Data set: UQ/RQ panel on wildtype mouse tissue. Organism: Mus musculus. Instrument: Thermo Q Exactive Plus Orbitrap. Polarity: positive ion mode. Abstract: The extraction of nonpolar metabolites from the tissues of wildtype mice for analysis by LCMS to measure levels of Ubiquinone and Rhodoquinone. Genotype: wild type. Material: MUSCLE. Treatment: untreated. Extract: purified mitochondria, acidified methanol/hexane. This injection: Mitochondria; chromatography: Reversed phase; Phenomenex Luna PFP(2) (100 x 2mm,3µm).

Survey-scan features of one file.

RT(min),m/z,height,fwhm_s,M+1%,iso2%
5.44,769.693,1.9e4,6,-,-
5.44,931.706,1.8e4,6,-,-
5.44,857.755,1.7e4,7,-,-
5.44,996.794,1.6e4,4,-,-
5.44,784.698,1.6e4,7,-,-
5.44,852.746,1.4e4,3,-,-
5.44,717.556,1.2e4,14,-,-
5.44,780.709,1.2e4,7,-,-
5.45,968.783,3.8e4,7,88,-
5.45,915.795,3.0e4,6,-,-
5.45,634.650,2.9e4,7,49,-
5.45,608.641,2.6e4,3,-,-
5.45,908.799,2.0e4,9,-,-
5.45,811.708,1.9e4,9,-,-
5.45,661.644,1.5e4,17,-,-
5.45,609.635,1.2e4,2,-,-
5.46,829.720,2.8e4,22,-,-
5.46,926.763,2.4e4,10,-,-
5.46,810.712,2.3e4,27,-,-
5.46,952.754,1.5e4,3,-,-
5.46,672.626,1.4e4,7,-,-
5.46,735.538,1.2e4,7,-,-
5.47,828.708,2.7e4,10,-,-
5.47,744.677,2.2e4,4,-,-
5.47,998.794,1.8e4,8,52,-
5.47,820.748,1.6e4,14,-,-
5.47,741.672,1.6e4,13,-,-
5.48,908.812,2.3e4,6,-,-
5.48,764.713,2.1e4,11,-,-
5.48,769.682,2.0e4,5,-,-
5.48,908.247,1.6e4,7,59,-
5.48,778.736,1.6e4,11,-,-
5.48,850.775,1.6e4,5,-,-
5.48,673.634,1.3e4,10,-,-
5.48,782.682,1.3e4,4,-,-
5.49,939.675,3.6e4,4,-,-
5.49,694.676,3.1e4,9,-,-
5.49,898.730,2.8e4,3,-,-
5.49,993.699,2.7e4,9,53,-
5.49,854.734,2.1e4,14,-,-
5.49,804.738,1.6e4,6,-,-
5.49,746.688,1.5e4,10,-,-
5.49,757.666,1.5e4,8,-,-
5.50,600.470,4.9e4,146,-,-
5.50,950.717,3.6e4,3,-,-
5.50,613.612,3.2e4,7,-,-
5.50,601.458,2.4e4,7,44,-
5.50,826.731,1.4e4,6,-,-
5.50,874.774,1.3e4,4,-,-
5.51,965.687,4.3e4,7,-,-
5.51,731.492,3.6e4,19,-,-
5.51,751.529,2.5e4,11,-,-
5.51,878.775,2.5e4,14,67,-
5.51,910.708,2.4e4,10,-,-
5.51,967.676,2.2e4,5,-,-
5.51,680.670,2.2e4,6,-,-
5.51,656.513,1.9e4,20,-,-
5.51,928.762,1.8e4,6,-,-
5.51,655.496,1.6e4,14,-,-
5.51,825.722,1.5e4,3,-,-
5.51,693.455,1.4e4,7,-,-
5.52,710.513,3.6e4,111,-,-
5.52,883.690,3.6e4,6,77,-
5.52,941.674,2.8e4,10,-,-
5.52,927.746,2.3e4,3,-,-
5.52,917.691,2.3e4,5,-,-
5.52,993.686,2.3e4,7,-,-
5.52,793.594,2.1e4,6,-,-
5.52,823.742,1.3e4,10,-,-
5.52,706.504,1.2e4,36,-,-
5.53,679.677,3.3e4,7,-,-
5.53,853.744,2.0e4,3,-,-
5.53,852.748,1.6e4,10,-,-
5.53,659.504,1.5e4,6,-,-
5.53,666.643,1.4e4,4,-,-
5.53,943.718,1.4e4,4,-,-
5.53,677.477,1.4e4,7,-,-
5.53,619.424,1.2e4,4,-,-
5.54,858.666,2.4e4,7,-,-
5.54,792.750,2.1e4,30,-,-
5.54,806.757,1.9e4,34,-,-
5.54,648.440,1.7e4,4,-,-
5.54,647.416,1.5e4,2,-,-
5.54,706.699,1.3e4,9,53,-
5.55,850.775,1.9e4,3,-,-
5.55,753.671,1.6e4,6,-,-
5.56,951.717,3.9e4,12,59,-
5.56,947.774,3.5e4,12,-,-
5.56,683.633,3.4e4,13,40,-
5.56,605.406,1.7e4,26,-,-
5.56,808.748,1.7e4,4,-,-
5.56,791.557,1.6e4,19,-,-
5.56,794.745,1.4e4,30,-,-
5.56,784.686,1.2e4,3,-,-
5.57,840.694,3.7e4,6,-,-
5.57,717.429,2.1e4,6,48,-
5.57,661.509,1.9e4,6,-,-
5.57,937.728,1.8e4,4,-,-
5.57,649.439,1.7e4,9,-,-
5.57,881.754,1.6e4,7,-,-
